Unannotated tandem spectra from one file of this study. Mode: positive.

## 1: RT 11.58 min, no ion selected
m/z (Th)	RelativeIntensity
706.3	16.5
706.6	28.3
720.6	16.1
732.5	58.5
732.7	57.1
733.5	18.9
733.8	17.6
734.6	52.0
735.6	23.0
735.8	18.1
746.6	56.1
746.8	45.9
747.6	17.5
758.6	24.9
760.4	72.2
760.7	100.0
761.6	40.4
786.6	30.4
787.7	17.0
788.7	17.5
796.4	17.0
796.6	21.0

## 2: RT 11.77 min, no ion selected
m/z (Th)	RelativeIntensity
706.5	26.8
706.7	27.1
720.8	20.2
732.4	70.7
732.7	75.4
733.3	27.4
733.5	37.6
733.7	35.3
734.3	44.8
734.5	50.0
734.7	58.8
746.5	51.9
746.7	62.4
747.6	20.5
758.3	24.6
758.5	25.0
758.7	24.5
760.6	100.0
761.5	31.5
761.7	33.8
786.6	31.0
786.8	32.2

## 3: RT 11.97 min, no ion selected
m/z (Th)	RelativeIntensity
706.4	28.7
706.6	36.3
718.6	23.3
720.5	17.6
720.7	21.2
732.5	91.8
733.4	27.3
733.6	28.1
734.4	68.5
734.7	79.5
735.6	31.2
746.5	47.4
746.7	46.7
747.6	28.1
758.4	28.0
758.6	39.2
760.6	100.0
761.5	39.2
761.8	39.6
786.6	42.8
788.7	18.6
796.6	26.7

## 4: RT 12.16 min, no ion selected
m/z (Th)	RelativeIntensity
706.5	23.4
718.6	18.7
720.4	17.4
720.7	18.9
732.5	98.2
733.6	36.8
734.5	71.7
734.7	75.9
735.5	26.5
735.7	23.0
746.4	42.1
746.7	54.7
747.6	19.7
758.5	36.5
758.7	29.5
760.6	100.0
761.5	36.3
761.8	33.3
786.5	33.2
786.7	34.0
788.6	15.6
796.6	20.2

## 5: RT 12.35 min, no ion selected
m/z (Th)	RelativeIntensity
706.5	18.6
706.7	18.6
720.4	14.2
720.7	20.3
732.5	77.1
733.3	17.7
733.6	29.4
734.4	36.8
734.7	54.8
735.3	16.7
735.6	22.8
746.4	30.4
746.7	37.6
747.6	23.3
758.5	24.4
758.7	23.1
760.6	100.0
761.5	33.7
761.8	31.6
786.4	18.5
786.7	31.3
796.6	16.2

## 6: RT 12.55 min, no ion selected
m/z (Th)	RelativeIntensity
706.5	30.6
706.7	30.0
720.6	24.1
732.4	75.2
732.7	75.8
733.3	17.9
733.6	33.9
734.3	47.0
734.5	63.7
734.7	64.8
735.5	19.8
735.7	18.2
746.4	38.3
746.7	52.2
747.7	22.1
758.5	27.0
760.6	100.0
761.5	34.0
761.8	33.6
786.6	34.5
788.6	21.1
796.7	20.9

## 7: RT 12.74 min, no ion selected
m/z (Th)	RelativeIntensity
706.6	22.2
718.6	19.8
720.6	25.7
732.6	68.8
733.4	22.8
733.6	31.1
734.5	53.4
734.8	49.7
735.6	22.4
746.4	39.5
746.6	46.0
746.8	39.3
747.6	20.8
758.5	21.9
758.7	19.5
760.5	97.1
760.7	100.0
761.3	30.2
761.6	48.3
786.6	48.7
787.7	16.9
788.6	17.8

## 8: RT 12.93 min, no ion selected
m/z (Th)	RelativeIntensity
706.4	25.4
706.6	28.1
720.5	20.1
720.7	20.7
732.4	65.3
732.7	82.1
733.4	23.7
733.6	29.3
734.5	79.7
734.7	67.2
735.4	21.2
735.7	19.7
746.6	60.8
747.6	18.4
758.6	34.9
760.4	87.4
760.7	100.0
761.6	51.0
786.6	35.5
788.6	20.4
796.5	20.6
796.7	21.1

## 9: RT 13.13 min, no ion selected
m/z (Th)	RelativeIntensity
706.5	39.0
720.5	23.4
720.7	22.6
732.4	62.5
732.7	95.6
733.6	29.9
734.5	80.1
735.5	27.0
746.4	44.2
746.6	44.8
746.8	55.0
747.5	22.0
758.5	41.2
758.7	35.5
760.5	100.0
760.8	81.6
761.4	39.0
761.7	44.9
786.5	35.5
786.8	33.7
788.6	21.5
796.5	22.6

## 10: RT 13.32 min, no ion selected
m/z (Th)	RelativeIntensity
706.5	29.0
718.5	13.5
718.8	14.4
720.5	15.4
720.7	16.9
732.4	61.1
732.6	64.5
733.5	21.3
733.7	20.8
734.3	35.5
734.6	51.0
735.6	17.6
746.6	58.4
747.6	32.4
747.8	32.0
758.5	24.7
760.6	100.0
761.5	32.5
761.8	28.6
786.5	30.2
786.7	29.4
788.7	13.7

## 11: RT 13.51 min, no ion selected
m/z (Th)	RelativeIntensity
706.5	27.0
718.7	16.2
720.5	14.6
720.7	17.7
732.6	68.5
733.4	25.4
733.6	23.9
734.5	61.4
734.7	65.7
735.4	20.8
735.7	23.0
746.7	52.3
747.5	21.1
747.8	19.7
758.6	29.8
760.3	57.1
760.6	100.0
761.6	44.9
786.4	27.0
786.7	27.2
796.5	18.2
796.8	17.0

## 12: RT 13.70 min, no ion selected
m/z (Th)	RelativeIntensity
706.6	24.9
718.6	17.8
720.6	21.3
732.5	84.2
732.7	71.1
733.4	25.7
733.7	33.5
734.3	67.3
734.6	68.2
735.5	24.2
735.7	23.3
746.6	58.5
747.6	18.9
758.6	35.3
760.3	74.0
760.6	100.0
761.6	52.8
786.5	35.9
786.8	35.3
787.6	19.0
788.6	18.4
796.6	24.4

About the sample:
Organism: Mus musculus
Acquired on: QTRAP 6500
Sample: material: splenic B cells; treatment: LPS stimulation in vitro; time: 3 days; method: glycerophospholipid shotgun lipidomics nano-ESI-MS/MS; genotype: mutant
Project: Mitochondrial respiration in B lymphocytes is essential for humoral immunity by controlling flux of the TCA cycle
Repository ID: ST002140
